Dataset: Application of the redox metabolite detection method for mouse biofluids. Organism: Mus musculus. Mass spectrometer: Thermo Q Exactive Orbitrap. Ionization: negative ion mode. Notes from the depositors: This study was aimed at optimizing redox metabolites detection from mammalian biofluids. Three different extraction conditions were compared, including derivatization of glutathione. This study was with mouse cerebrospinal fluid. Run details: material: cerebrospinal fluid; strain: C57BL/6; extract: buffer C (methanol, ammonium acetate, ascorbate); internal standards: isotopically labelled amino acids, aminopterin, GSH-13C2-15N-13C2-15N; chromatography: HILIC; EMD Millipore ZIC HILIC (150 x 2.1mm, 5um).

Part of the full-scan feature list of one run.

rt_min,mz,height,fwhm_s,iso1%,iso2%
16.70,277.145,1.9e4,4,-,-
16.73,97.030,2.3e4,21,-,-
16.75,131.071,2.7e4,23,-,-
16.75,173.118,1.9e4,14,-,-
16.75,225.150,1.8e4,5,-,-
16.78,251.947,3.2e4,27,-,-
16.78,114.020,3.0e4,229,-,-
16.78,157.051,2.6e4,125,-,-
16.78,350.870,2.3e4,9,-,-
16.78,166.051,2.1e4,149,-,-
16.78,207.139,2.0e4,14,-,-
16.78,140.035,1.8e4,11,-,-
16.80,166.023,2.6e4,44,-,-
16.80,252.944,2.4e4,12,-,-
16.80,221.118,1.8e4,28,-,-
16.80,276.932,1.8e4,11,-,-
16.83,169.087,4.4e4,50,-,-
16.83,93.019,4.2e4,24,-,-
16.83,299.044,3.0e4,40,-,-
16.83,134.047,2.4e4,6,-,-
16.83,172.917,2.4e4,26,-,-
16.85,111.009,1.6e5,21,-,-
16.85,223.077,1.8e4,6,-,-
16.88,201.113,2.3e4,50,-,-
16.88,165.997,2.2e4,9,-,-
16.88,167.038,2.0e4,27,-,-
16.90,96.977,5.4e4,12,-,-
16.90,221.182,2.8e4,11,-,-
16.90,224.028,1.8e4,20,-,-
16.90,316.883,1.7e4,9,-,-
16.93,112.999,2.4e4,21,-,-
16.93,130.087,1.8e4,14,-,-
16.93,82.030,1.7e4,11,-,-
16.95,416.853,1.8e4,14,-,-
16.98,141.056,2.5e4,18,-,-
16.98,352.894,2.0e4,9,-,-
17.01,151.051,1.8e4,18,-,-
17.01,213.150,1.7e4,15,-,-
17.03,406.903,8.9e4,184,-,-
17.03,145.087,2.3e4,18,-,-
17.03,260.929,2.0e4,5,-,-
17.03,188.955,1.9e4,42,-,-
17.03,96.960,1.8e4,9,-,-
17.06,336.868,4.9e4,113,-,-
17.06,112.988,2.3e4,20,-,-
17.06,236.174,1.9e4,12,-,-
17.06,362.855,1.7e4,33,-,-
17.08,212.075,2.3e4,24,-,-
17.11,174.954,2.1e4,11,-,-
17.13,80.965,1.4e5,47,-,-
17.13,332.063,1.1e5,3,-,-
17.13,319.048,6.3e4,2,-,-
17.13,103.040,3.8e4,109,-,-
17.13,72.993,1.9e4,11,-,-
17.13,72.970,1.9e4,9,-,-
17.13,207.139,1.9e4,15,-,-
17.13,355.878,1.8e4,9,-,-
17.13,194.940,1.8e4,29,-,-
17.13,144.030,1.8e4,27,-,-
17.13,153.031,1.7e4,14,-,-
17.15,394.965,7.6e4,3,-,-
17.16,351.057,1.3e5,3,-,-
17.16,134.047,3.0e4,11,-,-
17.16,123.056,2.9e4,98,-,-
17.16,165.997,2.1e4,21,-,-
17.16,123.902,1.7e4,8,-,-
17.16,111.028,1.7e4,36,-,-
17.18,280.207,1.8e4,5,-,-
17.21,436.827,2.1e4,8,-,-
17.21,94.030,1.9e4,50,-,-
17.21,130.051,1.7e4,30,-,-
17.26,394.965,7.0e4,5,-,-
17.26,359.043,2.6e4,2,-,-
17.26,319.048,2.6e4,3,-,-
17.26,163.113,1.8e4,11,-,-
17.26,292.916,1.7e4,8,-,-
17.28,351.057,1.1e5,5,21,-
17.28,332.063,9.9e4,5,13,-
17.28,302.052,2.2e4,6,-,-
17.28,220.147,4.9e4,12,-,-
17.28,134.986,3.2e4,78,-,-
17.28,197.155,2.3e4,9,-,-
17.28,278.999,2.2e4,5,-,-
17.28,174.041,1.8e4,6,-,-
17.31,96.977,6.3e4,9,-,-
17.31,200.958,3.0e4,42,-,-
17.31,134.047,2.8e4,6,-,-
17.31,167.038,2.5e4,24,-,-
17.31,144.976,2.1e4,11,-,-
17.31,96.960,2.0e4,9,-,-
17.31,249.171,1.8e4,7,-,-
17.33,151.051,1.8e4,26,-,-
17.38,332.063,7.5e4,6,10,-
17.38,410.836,2.4e4,41,-,-
17.38,151.077,2.3e4,87,-,-
17.41,177.029,5.8e4,11,-,-
17.41,394.965,3.7e4,5,-,-
17.41,141.056,2.4e4,14,-,-
17.43,351.057,8.5e4,5,15,-
17.43,105.056,2.2e4,12,-,-
